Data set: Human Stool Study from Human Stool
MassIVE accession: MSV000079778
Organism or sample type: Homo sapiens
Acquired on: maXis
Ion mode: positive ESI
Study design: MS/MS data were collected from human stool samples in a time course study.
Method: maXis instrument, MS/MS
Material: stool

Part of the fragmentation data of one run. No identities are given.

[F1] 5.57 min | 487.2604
[108.0860,202]
[125.0631,72]
[150.0956,236]
[153.0587,571]
[154.0625,87]
[161.1388,65]
[168.1078,999]
[169.1089,125]
[171.1223,72]
[177.0546,65]
[180.1076,491]
[181.1111,79]
[187.1507,98]
[195.0718,311]
[195.1218,66]
[196.0782,68]
[196.1133,86]
[275.1852,165]
[293.1942,401]
[294.1980,99]
[333.1546,64]
[345.1549,77]

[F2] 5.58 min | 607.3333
[124.0784,79]
[126.0958,60]
[166.0921,60]
[168.1073,105]
[180.1082,999]
[181.1087,84]
[182.0890,64]
[257.1719,75]
[300.1303,74]
[301.1616,133]
[302.1651,78]
[303.1812,443]
[304.1838,112]
[315.1460,187]
[317.1606,71]
[356.1228,163]
[358.1861,84]
[359.1929,63]
[464.2301,68]
[466.2411,74]
[482.2504,148]
[607.3355,142]

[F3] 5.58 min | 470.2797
[120.0877,70]
[124.0840,91]
[126.0983,75]
[144.0901,69]
[145.1050,98]
[159.1220,81]
[168.0704,81]
[168.1066,115]
[173.1375,71]
[180.1076,999]
[181.1115,84]
[194.1258,83]
[210.1190,63]
[229.0987,63]
[299.1654,64]
[303.1785,222]
[345.1559,147]
[345.1898,137]
[347.1739,148]
[348.1772,77]
[468.3199,103]
[470.2737,67]

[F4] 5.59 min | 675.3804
[126.0950,697]
[155.0727,370]
[168.1081,546]
[171.1182,273]
[180.1068,999]
[198.1198,439]
[228.0925,304]
[229.1650,289]
[273.1713,336]
[275.1884,277]
[303.1780,372]
[324.1231,552]
[349.1449,331]
[368.1913,284]
[415.2000,349]
[445.1781,401]
[482.2495,279]
[498.2475,332]
[500.2572,286]
[518.2708,408]
[537.2812,345]
[579.2104,273]

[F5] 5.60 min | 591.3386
[166.0923,30]
[180.1076,23]
[299.1859,999]
[300.1898,211]
[301.1915,28]
[343.1772,163]
[344.1849,330]
[345.1933,470]
[422.2580,37]
[423.2644,46]
[466.2492,41]
[467.2549,39]
[468.2649,69]
[469.2710,59]
[470.2818,598]
[591.3401,113]

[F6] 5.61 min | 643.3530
[126.0965,316]
[168.1092,323]
[180.1074,999]
[181.1113,273]
[186.0961,204]
[205.1091,266]
[210.1246,213]
[293.1999,280]
[299.1539,282]
[301.1300,249]
[301.1696,245]
[303.1828,377]
[317.1688,208]
[345.1836,309]
[348.1838,317]
[377.1843,323]
[466.2462,255]
[467.2490,232]
[484.2653,228]
[519.2737,230]
[641.3178,320]
[641.3708,210]

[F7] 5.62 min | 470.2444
[180.1070,115]
[317.1606,34]
[327.1454,36]
[345.1557,999]
[346.1593,245]
[347.1642,36]

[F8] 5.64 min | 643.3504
[155.0766,237]
[156.0819,164]
[168.1045,359]
[180.1064,999]
[181.1070,213]
[194.1212,269]
[217.1082,161]
[227.1810,175]
[247.1508,262]
[266.1079,159]
[284.1411,158]
[290.1140,222]
[293.1982,180]
[295.1768,158]
[303.1779,560]
[378.1947,159]
[397.1890,233]
[415.2451,240]
[482.2454,215]
[500.2527,168]
[502.2601,166]
[517.2452,164]

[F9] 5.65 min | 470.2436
[119.0917,25]
[124.0759,21]
[126.0946,25]
[138.0996,21]
[162.0981,41]
[166.0557,22]
[168.1067,23]
[170.0669,25]
[180.1064,192]
[181.1074,23]
[266.1284,24]
[267.1230,22]
[281.1381,29]
[286.1383,21]
[301.1582,23]
[309.1300,28]
[317.1588,29]
[327.1436,39]
[345.1554,999]
[346.1587,204]
[347.1616,41]
[348.1643,29]

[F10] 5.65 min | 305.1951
[107.0782,117]
[119.0902,101]
[120.0871,160]
[121.0919,142]
[122.0994,156]
[126.0951,216]
[129.0759,102]
[138.0955,367]
[139.0985,110]
[159.1167,100]
[164.0755,199]
[164.1057,129]
[166.0943,164]
[180.1074,999]
[181.1120,192]
[182.1221,388]
[183.1277,168]
[197.1428,137]
[199.1593,102]
[245.1676,169]
[247.1838,105]
[257.1326,149]

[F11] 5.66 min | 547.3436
[126.0965,132]
[166.0925,132]
[168.1068,280]
[180.1063,999]
[181.1135,134]
[194.1171,155]
[210.1188,153]
[225.1451,196]
[241.1190,158]
[254.1467,212]
[271.1510,309]
[272.1559,427]
[291.1782,179]
[297.1690,289]
[298.1762,963]
[299.1798,252]
[406.2172,202]
[421.2450,444]
[422.2560,727]
[423.2618,303]
[424.2668,142]
[547.3446,592]

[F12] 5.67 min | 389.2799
[109.0640,633]
[110.0761,755]
[117.0730,916]
[135.0787,638]
[157.1058,794]
[158.0992,694]
[164.0722,871]
[173.1364,910]
[180.1056,782]
[181.1096,971]
[182.0685,688]
[182.1136,638]
[190.0939,611]
[196.0830,999]
[200.1098,716]
[201.1268,599]
[224.0960,727]
[227.1211,621]
[247.1525,621]
[272.0904,594]
[326.1692,716]
[387.2050,943]

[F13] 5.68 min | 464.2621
[133.1060,35]
[179.0556,48]
[180.1079,58]
[183.1181,32]
[199.1520,48]
[210.0639,76]
[211.1563,35]
[267.1824,51]
[283.1629,50]
[301.1718,67]
[329.1673,36]
[347.1773,71]
[413.2704,33]
[418.2526,43]
[428.2386,33]
[431.2794,128]
[432.2829,58]
[444.3286,48]
[446.2508,249]
[447.2556,100]
[448.2449,37]
[464.2618,999]

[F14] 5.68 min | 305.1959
[95.0897,76]
[105.0741,60]
[108.0840,122]
[109.0937,76]
[110.1010,95]
[120.0838,135]
[121.0915,185]
[122.1002,376]
[123.1060,70]
[134.1000,60]
[136.0809,112]
[138.0968,245]
[139.9992,60]
[145.1046,64]
[164.0746,71]
[164.1091,117]
[167.0982,64]
[174.0688,67]
[180.1077,999]
[181.1100,144]
[182.1227,556]
[247.1875,156]

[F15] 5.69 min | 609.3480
[124.0782,55]
[127.0995,31]
[168.1074,31]
[180.1074,999]
[181.1107,101]
[182.0877,29]
[287.1470,36]
[299.1527,35]
[299.1841,48]
[300.1915,33]
[301.1648,49]
[303.1801,409]
[304.1829,71]
[305.1926,36]
[315.1412,72]
[317.1590,268]
[318.1648,63]
[347.1718,32]
[466.2480,44]
[468.2616,31]
[593.3466,29]
[609.3490,37]

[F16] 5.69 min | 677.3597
[126.0948,362]
[180.1079,999]
[181.1106,489]
[204.0712,338]
[207.1154,366]
[210.1177,286]
[211.1526,368]
[263.1405,356]
[273.1730,290]
[303.1775,294]
[306.1009,277]
[324.1165,837]
[325.1180,312]
[331.1719,347]
[335.1722,371]
[345.1531,581]
[345.1896,320]
[347.1701,668]
[353.1846,325]
[518.2667,565]
[534.2636,548]
[617.3367,403]

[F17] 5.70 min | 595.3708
[126.0965,34]
[166.0918,65]
[180.1075,59]
[285.1696,38]
[299.1857,176]
[300.1933,420]
[301.1960,91]
[303.1792,36]
[343.1761,45]
[344.1849,108]
[345.1936,801]
[346.1960,157]
[425.2817,93]
[426.2827,29]
[468.2656,66]
[469.2695,33]
[470.2826,999]
[471.2853,356]
[472.2862,61]
[593.3552,132]
[595.3704,709]

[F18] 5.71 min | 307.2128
[107.0770,21]
[108.0846,35]
[109.0926,21]
[122.1011,672]
[123.1043,56]
[126.0959,46]
[136.1164,50]
[164.1125,151]
[182.1241,999]
[183.1264,100]
[247.1888,167]
[248.1918,29]

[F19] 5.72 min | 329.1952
[108.0789,62]
[109.1163,58]
[119.0913,60]
[122.1015,67]
[130.1300,80]
[137.0645,79]
[148.0772,125]
[165.0850,60]
[178.0925,56]
[180.1087,103]
[182.1223,99]
[183.1271,72]
[204.1046,70]
[206.0637,59]
[216.0745,80]
[220.0724,56]
[221.0820,59]
[225.0493,76]
[253.1331,56]
[256.0933,71]
[278.1290,57]
[329.1945,999]

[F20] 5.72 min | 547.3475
[126.0952,43]
[180.1073,45]
[225.1465,67]
[226.1474,20]
[239.1583,36]
[271.1530,89]
[272.1605,350]
[273.1633,77]
[297.1694,364]
[298.1777,999]
[299.1810,203]
[300.1848,35]
[420.2455,39]
[421.2512,39]
[422.2588,603]
[423.2623,223]
[424.2668,61]
[545.3288,60]
[547.3476,502]

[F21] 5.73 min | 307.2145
[105.0736,21]
[107.0766,23]
[108.0848,36]
[109.0922,28]
[119.0900,20]
[122.1017,736]
[123.1047,66]
[126.0958,54]
[136.1164,54]
[164.1127,170]
[165.0962,24]
[182.1245,999]
[183.1266,103]
[247.1891,154]
[248.1917,25]

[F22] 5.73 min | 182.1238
[50.9950,101]
[93.0645,69]
[94.0682,83]
[95.9748,76]
[97.9713,121]
[104.0559,69]
[105.0722,78]
[106.0675,163]
[108.0849,260]
[109.0872,86]
[110.9825,86]
[120.0849,167]
[121.1325,94]
[122.1004,999]
[122.1220,114]
[123.1046,135]
[124.0416,75]
[126.1696,106]
[147.0911,79]
[165.1166,99]
[172.0147,90]
[180.1141,73]

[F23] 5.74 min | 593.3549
[166.0916,22]
[285.1688,59]
[299.1855,434]
[300.1934,999]
[301.1963,169]
[302.1994,25]
[344.1846,36]
[345.1928,236]
[346.1953,36]
[424.2731,33]
[425.2817,205]
[426.2850,55]
[468.2651,121]
[469.2677,34]
[470.2814,338]
[471.2844,83]
[593.3547,244]

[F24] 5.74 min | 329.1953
[97.1193,50]
[121.0844,53]
[122.0997,77]
[123.1006,67]
[129.0724,60]
[145.0730,54]
[148.0771,114]
[156.1015,52]
[164.0740,68]
[167.0980,80]
[180.1118,52]
[187.0789,124]
[187.1169,46]
[191.0392,49]
[204.1045,53]
[220.0692,100]
[238.0773,89]
[256.0964,49]
[257.0959,61]
[268.0850,46]
[283.1517,49]
[329.1935,999]

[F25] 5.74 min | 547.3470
[126.0959,78]
[143.1123,38]
[180.1074,261]
[193.0907,44]
[194.1263,37]
[213.1420,40]
[225.1454,51]
[239.1642,39]
[243.1554,42]
[255.1592,61]
[271.1519,83]
[272.1593,242]
[273.1630,55]
[297.1693,462]
[298.1768,999]
[299.1821,340]
[329.1975,42]
[422.2570,655]
[423.2615,207]
[424.2686,56]
[545.3343,73]
[547.3445,497]

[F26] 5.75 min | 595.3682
[126.0952,23]
[166.0914,67]
[180.1066,71]
[285.1686,55]
[299.1844,375]
[300.1922,746]
[301.1949,193]
[343.1771,46]
[344.1832,137]
[345.1924,668]
[346.1961,116]
[347.1971,32]
[424.2724,30]
[425.2816,147]
[426.2844,56]
[468.2648,93]
[469.2684,57]
[470.2805,999]
[471.2830,355]
[472.2876,54]
[593.3511,192]
[595.3681,552]

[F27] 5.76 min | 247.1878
[90.9669,103]
[102.0480,83]
[122.0941,96]
[124.0372,83]
[126.0510,114]
[133.1078,109]
[134.0502,570]
[136.0803,116]
[137.0961,89]
[142.0812,96]
[153.0196,89]
[162.0401,85]
[165.0275,159]
[165.1009,89]
[171.0848,109]
[180.0737,107]
[182.0538,999]
[183.0171,83]
[194.0559,234]
[228.1215,86]
[232.1834,104]
[245.2191,89]

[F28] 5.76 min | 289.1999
[120.0785,75]
[122.1020,92]
[125.0043,77]
[128.0676,78]
[132.0869,186]
[132.1098,80]
[133.0744,77]
[146.0632,128]
[149.0645,75]
[150.1343,75]
[165.0984,75]
[175.0790,227]
[176.0921,77]
[180.1067,77]
[188.1461,82]
[190.1650,999]
[191.0236,87]
[191.1668,160]
[201.0501,80]
[204.0648,76]
[216.1214,75]
[243.0884,84]

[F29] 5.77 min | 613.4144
[122.0992,114]
[126.0950,47]
[164.1113,88]
[166.0912,55]
[168.1056,65]
[180.1069,621]
[181.1108,166]
[182.1225,999]
[183.1240,181]
[247.1872,241]
[248.1937,51]
[289.2008,71]
[301.1602,49]
[303.1799,88]
[304.1834,136]
[305.1951,101]
[307.2103,731]
[308.2150,136]
[329.1935,61]
[344.1805,43]
[468.2647,49]
[611.3560,65]

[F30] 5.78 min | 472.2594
[126.0953,138]
[166.0916,87]
[180.1072,487]
[181.1102,62]
[213.1459,65]
[241.1378,78]
[269.1366,179]
[270.1224,68]
[287.1480,988]
[288.1511,233]
[302.1487,145]
[328.1649,65]
[329.1601,283]
[330.1456,283]
[331.1493,85]
[345.1563,83]
[347.1707,999]
[348.1731,240]
[412.2364,416]
[413.2386,115]
[454.2474,64]
[472.2582,759]
